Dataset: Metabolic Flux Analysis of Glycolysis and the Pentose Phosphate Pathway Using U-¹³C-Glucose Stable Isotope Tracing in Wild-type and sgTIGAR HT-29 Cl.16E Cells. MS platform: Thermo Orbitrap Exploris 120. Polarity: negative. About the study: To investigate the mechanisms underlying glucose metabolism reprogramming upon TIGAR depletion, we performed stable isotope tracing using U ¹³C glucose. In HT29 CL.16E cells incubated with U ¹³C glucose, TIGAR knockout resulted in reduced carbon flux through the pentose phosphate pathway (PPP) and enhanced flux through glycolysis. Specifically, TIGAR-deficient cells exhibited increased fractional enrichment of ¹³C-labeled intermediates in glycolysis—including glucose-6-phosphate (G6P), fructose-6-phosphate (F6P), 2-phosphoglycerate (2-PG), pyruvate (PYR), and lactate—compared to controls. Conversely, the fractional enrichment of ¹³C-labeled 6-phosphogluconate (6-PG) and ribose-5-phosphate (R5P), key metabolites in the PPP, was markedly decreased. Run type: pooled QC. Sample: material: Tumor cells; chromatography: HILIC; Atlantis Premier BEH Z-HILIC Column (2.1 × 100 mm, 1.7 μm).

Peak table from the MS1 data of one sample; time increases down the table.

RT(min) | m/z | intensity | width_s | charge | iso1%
0.55 | 125.0972 | 3.9e5 | 2 | - | -
0.55 | 466.3305 | 3.8e5 | 3 | - | -
0.55 | 155.1077 | 3.7e5 | 2 | - | -
0.55 | 327.2176 | 3.5e5 | 2 | - | -
0.55 | 481.2569 | 3.5e5 | 2 | - | -
0.55 | 636.3492 | 3.4e5 | 3 | - | -
0.55 | 450.2980 | 3.4e5 | 3 | - | -
0.55 | 540.3309 | 3.3e5 | 2 | - | -
0.55 | 535.3156 | 3.2e5 | 2 | - | -
0.55 | 256.1917 | 3.1e5 | 2 | - | -
0.55 | 345.2281 | 3.0e5 | 2 | - | -
0.55 | 779.4723 | 2.9e5 | 2 | 1 | 72
0.55 | 859.5332 | 2.9e5 | 3 | 1 | 44
0.55 | 197.1183 | 2.4e5 | 2 | - | -
0.55 | 237.1495 | 2.4e5 | 1 | - | -
0.55 | 227.1288 | 2.4e5 | 2 | - | -
0.55 | 94.0298 | 2.3e5 | 2 | - | -
0.55 | 85.0295 | 2.3e5 | 4 | - | -
0.55 | 739.4124 | 2.2e5 | 2 | - | -
0.55 | 367.1549 | 2.2e5 | 2 | - | -
0.55 | 679.3985 | 2.2e5 | 2 | - | -
0.55 | 255.1601 | 2.1e5 | 2 | - | -
0.55 | 351.2169 | 2.0e5 | 7 | - | -
0.55 | 740.4926 | 1.9e5 | 2 | - | -
0.55 | 229.1445 | 1.9e5 | 2 | - | -
0.55 | 365.1971 | 1.9e5 | 2 | - | -
0.55 | 281.1390 | 1.9e5 | 1 | - | -
0.55 | 571.4027 | 1.6e5 | 2 | - | -
0.55 | 634.3337 | 1.4e5 | 3 | - | -
0.55 | 167.1078 | 1.3e5 | 2 | - | -
0.55 | 287.1503 | 1.3e5 | 3 | - | -
0.55 | 183.1026 | 1.3e5 | 3 | - | -
0.55 | 730.4661 | 1.2e5 | 3 | - | -
0.55 | 353.2327 | 1.2e5 | 6 | - | -
0.55 | 549.3675 | 1.2e5 | 2 | - | -
0.56 | 498.2891 | 1.2e6 | 2 | - | -
0.56 | 699.4171 | 1.2e6 | 2 | 1 | 39
0.56 | 296.0822 | 1.2e6 | 1 | - | -
0.56 | 221.0819 | 1.1e6 | 2 | - | -
0.56 | 193.0905 | 1.1e6 | 3 | - | -
0.56 | 452.2788 | 9.3e5 | 2 | - | -
0.56 | 329.1905 | 8.3e5 | 1 | - | -
0.56 | 185.1183 | 7.1e5 | 2 | - | -
0.56 | 639.3960 | 6.7e5 | 2 | - | -
0.56 | 502.2945 | 6.6e5 | 2 | - | -
0.56 | 713.3964 | 6.0e5 | 2 | 1 | 55
0.56 | 173.1183 | 5.7e5 | 1 | - | -
0.56 | 476.2786 | 5.5e5 | 2 | - | -
0.56 | 664.4192 | 4.6e5 | 2 | 1 | 39
0.56 | 702.3920 | 3.9e5 | 2 | 1 | 25
0.56 | 725.3886 | 3.0e5 | 2 | - | -
0.56 | 711.3814 | 3.0e5 | 2 | - | -
0.56 | 129.0921 | 2.9e5 | 3 | - | -
0.56 | 653.3757 | 2.7e5 | 2 | 1 | 41
0.56 | 408.2246 | 2.5e5 | 1 | - | -
0.56 | 678.3994 | 2.5e5 | 3 | - | -
0.56 | 435.2518 | 2.4e5 | 2 | - | -
0.56 | 690.4349 | 2.2e5 | 2 | - | -
0.56 | 753.4194 | 2.2e5 | 1 | - | -
0.56 | 343.2129 | 2.0e5 | 2 | - | -
0.56 | 676.3837 | 2.0e5 | 2 | - | -
0.56 | 725.4337 | 1.9e5 | 2 | - | -
0.56 | 716.3717 | 1.7e5 | 2 | - | -
0.56 | 474.2627 | 1.6e5 | 2 | - | -
0.56 | 331.2493 | 1.6e5 | 1 | - | -
0.56 | 301.2021 | 1.6e5 | 1 | - | -
0.56 | 685.3648 | 1.5e5 | 2 | - | -
0.56 | 74.0070 | 9.2e5 | 1 | - | -
0.56 | 418.0690 | 9.1e5 | 2 | - | -
0.56 | 333.0915 | 7.4e5 | 1 | - | -
0.56 | 415.0945 | 3.5e5 | 2 | - | -
0.56 | 285.1260 | 3.0e5 | 3 | - | -
0.56 | 166.0146 | 1.9e5 | 2 | - | -
0.56 | 778.4528 | 1.3e5 | 3 | - | -
0.57 | 188.0387 | 7.0e5 | 2 | - | -
0.57 | 751.4371 | 2.5e5 | 3 | 1 | 42
0.58 | 171.1026 | 3.7e5 | 21 | - | -
0.60 | 188.9862 | 3.2e5 | 2 | - | -
0.60 | 103.9765 | 1.6e5 | 3 | - | -
0.60 | 101.9809 | 1.3e5 | 4 | - | -
0.60 | 154.9474 | 2.2e5 | 59 | - | -
0.62 | 95.0251 | 1.6e5 | 4 | - | -
0.63 | 143.9156 | 2.3e5 | 24 | - | -
0.65 | 99.9258 | 2.0e5 | 30 | - | -
0.68 | 160.9354 | 1.8e5 | 60 | - | -
0.69 | 158.9391 | 2.8e5 | 70 | - | -
0.69 | 172.9914 | 1.3e5 | 3 | - | -
0.70 | 172.9579 | 1.6e5 | 61 | - | -
0.71 | 207.0121 | 1.4e5 | 10 | - | -
0.76 | 243.8993 | 4.0e5 | 34 | - | -
0.76 | 171.8853 | 1.2e5 | 17 | - | -
0.78 | 198.9042 | 1.4e5 | 32 | - | -
0.82 | 115.0764 | 2.4e5 | 6 | - | -
0.82 | 244.8971 | 1.5e5 | 32 | - | -
0.83 | 371.0594 | 5.3e5 | 14 | 1 | 23
0.83 | 111.0200 | 2.4e5 | 4 | - | -
0.84 | 182.0459 | 5.2e5 | 6 | 1 | 10
0.87 | 232.8592 | 3.1e5 | 2 | - | -
0.87 | 146.9084 | 1.5e5 | 3 | - | -
0.87 | 178.8804 | 1.3e5 | 2 | - | -
0.88 | 129.0557 | 9.5e5 | 9 | 1 | 6
0.89 | 165.0782 | 2.9e5 | 6 | 1 | 11
0.89 | 119.9470 | 2.1e5 | 21 | - | -
0.89 | 214.0333 | 1.8e5 | 8 | - | -
0.90 | 137.0833 | 1.4e5 | 7 | - | -
0.90 | 194.9058 | 1.8e5 | 45 | - | -
0.91 | 149.0608 | 1.2e5 | 8 | - | -
0.94 | 77.0145 | 1.3e5 | 3 | - | -
0.95 | 80.9652 | 4.2e5 | 3 | - | -
0.95 | 95.0251 | 2.2e5 | 3 | - | -
0.96 | 122.0611 | 3.2e5 | 2 | 1 | 11
0.96 | 142.0874 | 2.5e5 | 10 | 1 | 9
0.97 | 120.0316 | 3.6e5 | 10 | - | -
0.97 | 250.9891 | 2.3e5 | 6 | 1 | 10
0.98 | 138.0561 | 4.8e5 | 5 | 1 | 8
1.02 | 112.0516 | 3.2e5 | 19 | - | -
1.02 | 112.9858 | 2.4e5 | 3 | - | -
1.03 | 85.0043 | 3.1e5 | 10 | - | -
1.04 | 209.9490 | 1.9e5 | 33 | 1 | 17
1.07 | 245.8948 | 1.6e5 | 32 | - | -
1.08 | 158.0822 | 1.4e5 | 11 | - | -
1.10 | 162.0772 | 3.1e5 | 5 | 1 | 8
1.10 | 376.0341 | 1.9e5 | 10 | - | -
1.11 | 438.0264 | 5.7e5 | 10 | 1 | 28
1.12 | 139.0765 | 8.4e5 | 5 | 1 | 12
1.12 | 375.0307 | 8.4e5 | 10 | - | -
1.12 | 268.0438 | 5.7e5 | 5 | 1 | 10
1.12 | 287.0513 | 3.3e5 | 5 | 1 | 11
1.12 | 290.0258 | 2.6e5 | 5 | 1 | 11
1.12 | 375.0041 | 1.3e5 | 5 | - | -
1.12 | 173.1183 | 1.3e5 | 9 | - | -
1.13 | 457.0339 | 2.6e5 | 11 | 1 | 31
1.13 | 205.0482 | 1.6e5 | 5 | - | -
1.13 | 391.0048 | 1.4e5 | 10 | - | -
1.15 | 460.0084 | 1.8e5 | 11 | - | -
1.15 | 355.0557 | 1.4e5 | 10 | - | -
1.16 | 120.0316 | 1.0e6 | 2 | 1 | 3
1.16 | 145.0268 | 1.7e5 | 2 | - | -
1.16 | 96.0203 | 1.5e5 | 2 | - | -
1.16 | 160.0377 | 1.4e5 | 2 | - | -
1.16 | 80.0016 | 1.3e5 | 2 | - | -
1.16 | 135.0425 | 1.3e5 | 2 | - | -
1.19 | 246.0077 | 2.1e5 | 4 | - | -
1.20 | 85.0043 | 2.9e5 | 3 | - | -
1.22 | 134.0472 | 8.6e5 | 5 | 1 | 7
1.23 | 143.9915 | 3.7e5 | 40 | - | -
1.24 | 266.0894 | 3.0e5 | 7 | 1 | 11
1.24 | 128.0717 | 1.4e5 | 7 | - | -
1.25 | 85.0043 | 4.0e5 | 6 | - | -
1.26 | 82.9541 | 1.6e5 | 3 | - | -
1.27 | 126.9051 | 1.3e5 | 43 | - | -
1.31 | 248.0234 | 2.0e5 | 4 | - | -
1.32 | 93.0206 | 1.7e5 | 2 | - | -
1.35 | 522.2838 | 4.5e5 | 47 | 1 | 30
1.35 | 598.3079 | 1.4e5 | 44 | - | -
1.36 | 211.8826 | 2.6e5 | 2 | - | -
1.36 | 236.0928 | 1.2e5 | 10 | - | -
1.38 | 597.3046 | 4.3e5 | 46 | - | -
1.40 | 85.0043 | 3.2e5 | 8 | - | -
1.40 | 111.0200 | 1.7e5 | 7 | - | -
1.41 | 248.0790 | 3.8e5 | 5 | 1 | 16
1.41 | 306.0579 | 3.5e5 | 5 | 1 | 10
1.41 | 200.0564 | 3.1e5 | 5 | 1 | 11
1.41 | 279.0389 | 2.8e5 | 5 | 1 | 12
1.41 | 599.3202 | 1.7e5 | 40 | - | -
1.41 | 347.0471 | 1.4e5 | 5 | - | -
1.41 | 110.0248 | 1.3e5 | 5 | - | -
1.42 | 202.1084 | 2.3e5 | 9 | 1 | 12
1.42 | 325.0652 | 1.8e5 | 5 | - | -
1.44 | 112.9856 | 2.5e5 | 8 | - | -
1.45 | 93.0206 | 2.0e5 | 10 | - | -
1.46 | 120.0316 | 3.4e5 | 2 | - | -
1.47 | 112.0517 | 8.6e5 | 6 | 1 | 6
1.48 | 192.0666 | 2.9e5 | 8 | - | -
1.48 | 121.0295 | 8.1e5 | 5 | 1 | 7
1.48 | 110.9757 | 2.0e5 | 2 | - | -
1.52 | 83.0251 | 7.2e5 | 2 | - | -
1.52 | 283.0286 | 1.3e5 | 14 | 1 | 16
1.52 | 87.0451 | 1.3e5 | 9 | - | -
1.53 | 143.9915 | 4.2e5 | 19 | - | -
1.54 | 223.0203 | 1.7e5 | 42 | - | -
1.54 | 387.0260 | 1.6e5 | 27 | 1 | 18
1.54 | 494.2525 | 1.4e5 | 42 | - | -
1.54 | 71.0139 | 1.3e5 | 3 | - | -
1.55 | 305.0231 | 2.5e5 | 30 | - | -
1.55 | 190.0370 | 2.2e5 | 10 | 1 | 11
1.55 | 135.0663 | 1.8e5 | 4 | - | -
1.56 | 195.0874 | 7.4e5 | 4 | 1 | 8
1.56 | 235.9735 | 5.8e5 | 115 | 1 | 5
1.56 | 234.9914 | 2.2e5 | 4 | 1 | 10
1.56 | 201.0255 | 1.1e6 | 78 | - | -
1.56 | 236.9711 | 2.5e5 | 56 | - | -
1.56 | 203.0231 | 1.7e5 | 58 | - | -
1.57 | 234.9757 | 6.3e5 | 62 | - | -
1.57 | 101.0608 | 5.3e5 | 11 | - | -
1.57 | 209.0455 | 2.2e5 | 5 | 1 | 11
1.59 | 208.1190 | 1.7e5 | 5 | - | -
1.59 | 219.9775 | 1.2e5 | 16 | - | -
1.60 | 125.8925 | 2.2e5 | 1 | - | -
1.60 | 219.8753 | 2.0e5 | 5 | - | -
